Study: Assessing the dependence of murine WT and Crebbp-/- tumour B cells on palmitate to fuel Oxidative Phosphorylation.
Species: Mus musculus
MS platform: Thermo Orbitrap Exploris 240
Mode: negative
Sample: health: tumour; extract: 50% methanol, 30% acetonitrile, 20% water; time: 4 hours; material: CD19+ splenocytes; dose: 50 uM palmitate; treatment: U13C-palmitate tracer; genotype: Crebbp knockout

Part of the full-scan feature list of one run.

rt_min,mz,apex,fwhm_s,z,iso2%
8.66,163.062,1.1e6,18,-,-
8.69,132.030,3.0e6,8,-,-
8.69,272.883,9.2e5,4,-,-
8.70,194.906,4.8e6,5,-,-
8.70,116.929,1.7e6,4,-,-
8.72,166.054,2.7e6,26,-,-
8.72,166.015,8.6e5,9,1,-
8.73,172.958,2.0e6,8,-,-
8.77,323.029,1.7e6,9,1,15
8.84,606.074,1.8e6,10,1,-
8.84,116.929,1.7e6,10,-,-
8.84,608.081,1.4e6,9,1,17
8.84,147.030,1.4e6,11,1,21
8.89,170.997,7.9e5,42,1,6
8.91,194.906,3.8e6,8,-,-
8.92,145.014,1.6e6,5,-,-
8.94,448.004,1.0e6,7,1,-
8.95,426.022,1.1e7,10,1,2
8.98,145.014,2.5e6,6,-,-
8.98,163.062,1.1e6,6,-,-
8.98,101.024,9.3e5,6,-,-
9.03,80.965,8.7e5,32,-,-
9.03,303.013,8.2e5,6,1,-
9.05,281.031,4.6e6,6,1,1
9.05,347.040,1.0e6,9,1,2
9.06,140.012,1.0e7,6,1,1
9.06,78.959,2.1e6,6,-,-
9.09,237.989,2.8e6,7,1,-
9.09,94.981,2.2e6,5,-,-
9.11,196.895,1.6e6,4,-,-
9.11,163.062,1.2e6,7,-,-
9.12,96.970,5.6e7,3,-,-
9.12,94.981,1.9e6,6,-,-
9.12,531.919,1.2e6,6,-,-
9.12,629.896,9.4e5,7,-,-
9.14,176.936,3.1e7,3,1,-
9.17,96.970,1.3e8,5,1,1
9.17,78.959,2.3e7,4,-,-
9.17,80.965,1.0e6,6,-,-
9.17,174.947,9.1e5,8,-,-
9.18,194.946,7.6e7,9,1,2
9.18,176.936,5.0e7,6,1,1
9.18,292.923,2.7e7,11,1,3
9.18,390.900,7.2e6,15,1,4
9.18,488.877,3.3e6,14,-,-
9.18,202.079,2.8e6,11,1,-
9.18,586.854,2.1e6,12,-,-
9.18,158.925,1.8e6,6,-,-
9.18,254.913,1.4e6,8,-,-
9.18,684.831,1.4e6,11,-,-
9.18,81.046,8.8e5,6,-,-
9.18,791.321,8.0e5,8,1,-
9.20,96.970,1.3e8,4,1,1
9.20,78.959,2.2e7,4,-,-
9.20,782.808,8.1e5,9,-,-
9.23,78.959,1.9e7,4,-,-
9.23,414.846,1.9e6,24,1,4
9.25,133.014,2.3e6,3,1,16
9.25,96.972,8.7e5,11,-,-
9.26,512.823,4.8e6,25,-,-
9.26,163.062,1.2e6,30,-,-
9.26,81.046,9.5e5,5,-,-
9.26,158.925,9.1e5,9,-,-
9.28,78.959,1.0e7,5,-,-
9.28,136.024,1.2e6,4,-,-
9.29,96.970,5.7e7,11,-,-
9.31,78.959,1.1e7,6,-,-
9.31,80.965,9.4e5,6,-,-
9.32,133.014,1.0e7,6,-,-
9.32,134.018,2.5e6,9,-,-
9.32,610.800,2.5e6,26,1,5
9.32,136.024,2.0e6,8,-,-
9.35,135.021,3.9e6,9,-,-
9.35,115.004,1.2e6,6,-,-
9.35,80.965,8.8e5,7,-,-
9.37,78.959,5.9e6,8,-,-
9.37,445.053,9.8e5,7,1,7
9.38,412.882,1.4e6,31,-,-
9.46,94.981,1.8e6,36,-,-
9.46,80.965,8.7e5,5,-,-
9.48,78.959,3.6e6,4,-,-
9.48,207.015,9.9e5,12,1,-
9.49,135.030,9.9e5,5,1,3
9.52,196.895,3.8e6,3,-,-
9.54,314.905,1.0e6,41,-,-
9.59,565.048,5.0e6,8,1,18
9.59,81.046,8.7e5,94,-,-
9.60,96.970,1.4e7,16,-,-
9.60,196.895,2.7e6,6,-,-
9.60,334.880,1.4e6,52,1,5
9.60,80.965,9.2e5,9,-,-
9.66,196.895,2.7e6,7,-,-
9.66,163.062,1.1e6,10,-,-
9.71,78.959,1.9e6,8,-,-
9.71,362.051,1.2e6,8,1,2
9.71,170.997,7.8e5,60,-,-
9.72,402.995,4.0e6,11,1,16
9.72,500.972,9.0e5,10,1,17
9.72,80.965,8.6e5,15,-,-
9.77,254.913,1.5e6,23,-,-
9.82,505.988,7.2e6,15,1,3
9.82,527.958,1.2e6,20,1,12
9.82,603.966,8.2e5,14,1,6
9.83,94.981,1.9e6,18,-,-
9.93,80.965,8.2e5,68,-,-
9.94,254.913,1.8e6,30,-,-
9.97,196.895,6.9e6,4,-,-
9.97,194.906,3.3e6,4,-,-
9.97,96.960,2.1e6,7,-,-
9.97,116.929,1.8e6,4,-,-
9.97,274.872,1.6e6,4,-,-
9.97,166.054,1.4e6,30,-,-
9.97,197.895,7.8e5,4,1,-
10.00,194.937,9.5e5,6,-,-
10.04,96.960,3.8e6,5,-,-
10.05,194.937,1.1e6,27,-,-
10.08,96.960,4.8e6,17,-,-
10.08,194.928,9.5e5,9,-,-
10.10,163.062,1.1e6,10,-,-
10.11,194.906,1.7e6,4,-,-
10.11,274.872,8.1e5,4,-,-
10.16,96.970,5.0e6,8,-,-
10.25,96.970,4.4e6,4,-,-
10.27,94.981,1.8e6,23,-,-
10.29,163.062,1.1e6,19,-,-
10.32,96.970,4.0e6,6,-,-
10.33,174.937,1.5e6,13,-,-
10.33,116.929,9.4e5,4,-,-
10.36,96.960,8.0e6,9,-,-
10.36,194.927,4.8e6,6,-,-
10.36,194.906,2.4e6,6,-,-
10.36,196.885,8.1e5,5,-,-
10.43,173.009,1.6e6,7,-,-
10.43,175.016,1.4e6,7,-,-
10.47,96.970,3.6e6,6,-,-
10.47,194.906,3.1e6,4,-,-
10.47,196.895,2.0e6,4,-,-
10.47,272.883,8.4e5,4,-,-
10.50,96.970,3.5e6,5,-,-
10.55,442.017,9.9e5,14,1,3
10.58,116.929,1.0e6,4,-,-
10.66,116.929,1.5e6,4,-,-
10.83,193.026,9.2e5,5,-,-
10.88,194.906,3.1e6,11,-,-
10.88,163.062,9.4e5,5,-,-
10.96,96.970,2.6e6,19,-,-
10.99,194.030,1.2e6,57,-,-
10.99,192.023,9.8e5,14,-,-
11.02,195.033,7.8e5,39,-,-
11.04,191.020,3.3e6,58,-,-
11.04,193.026,2.5e6,57,-,-
11.08,166.054,1.6e6,65,-,-
11.08,116.929,1.3e6,4,-,-
11.16,194.906,8.5e6,4,-,-
11.16,216.854,1.9e6,8,-,-
11.16,272.883,1.5e6,4,-,-
11.16,195.906,1.4e6,4,1,-
11.19,166.054,1.6e6,10,-,-
11.23,163.062,9.7e5,10,-,-
11.26,192.023,8.4e5,20,-,-
11.27,94.981,2.0e6,27,-,-
11.34,194.906,6.9e6,4,-,-
11.34,195.906,1.2e6,4,1,-
11.34,272.883,1.1e6,5,-,-
11.43,163.062,9.7e5,12,-,-
11.48,94.981,2.1e6,10,-,-
11.54,166.054,1.6e6,4,-,-
11.62,94.981,2.1e6,6,-,-
11.62,166.054,1.7e6,9,-,-
11.62,163.062,9.3e5,6,-,-
11.64,194.906,3.1e6,4,-,-
11.77,163.062,9.4e5,9,-,-
11.80,96.970,1.7e6,10,-,-
11.83,163.062,9.4e5,17,-,-
11.85,194.906,7.9e6,4,-,-
11.85,195.906,1.3e6,4,1,-
11.85,272.883,1.2e6,4,-,-
11.85,216.854,8.3e5,5,-,-
11.93,166.054,1.7e6,15,-,-
11.98,94.981,2.1e6,9,-,-
11.99,116.929,1.2e6,3,-,-
12.04,195.906,1.1e6,4,1,-
12.04,272.883,9.8e5,4,-,-
12.07,94.981,2.2e6,8,-,-
12.12,194.906,5.0e6,3,-,-
12.12,272.883,8.7e5,4,-,-
12.15,163.062,8.8e5,5,-,-
12.19,94.981,2.2e6,7,-,-
12.23,194.906,3.0e6,6,-,-
12.23,96.970,1.4e6,12,-,-
12.25,94.981,2.3e6,11,-,-
12.27,163.062,9.2e5,13,-,-
12.38,166.054,1.7e6,34,-,-
12.41,94.981,2.3e6,3,-,-
12.48,94.981,2.3e6,7,-,-
12.48,173.104,1.5e6,4,-,-
12.49,163.062,9.1e5,8,-,-
12.51,194.906,4.3e6,4,-,-
12.54,172.958,1.2e6,52,-,-
12.54,163.062,9.3e5,23,-,-
